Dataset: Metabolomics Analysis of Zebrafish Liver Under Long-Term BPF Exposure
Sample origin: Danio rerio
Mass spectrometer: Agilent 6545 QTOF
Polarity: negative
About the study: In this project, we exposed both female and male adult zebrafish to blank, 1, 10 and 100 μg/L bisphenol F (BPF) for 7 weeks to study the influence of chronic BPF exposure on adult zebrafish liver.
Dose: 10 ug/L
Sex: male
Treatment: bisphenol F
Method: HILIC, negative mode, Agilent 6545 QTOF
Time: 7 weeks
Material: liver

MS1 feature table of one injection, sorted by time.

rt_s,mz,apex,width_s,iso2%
104,834.5,2.4e2,6,-
118,199.2,2.4e2,10,-
258,320.1,2.4e2,8,-
262,89.0,2.4e2,6,-
383,87.0,2.4e2,11,-
480,85.0,2.4e2,12,-
509,85.0,2.4e2,7,-
1032,957.0,2.4e2,6,-
1052,957.0,2.4e2,8,-
1428,957.0,2.4e2,10,-
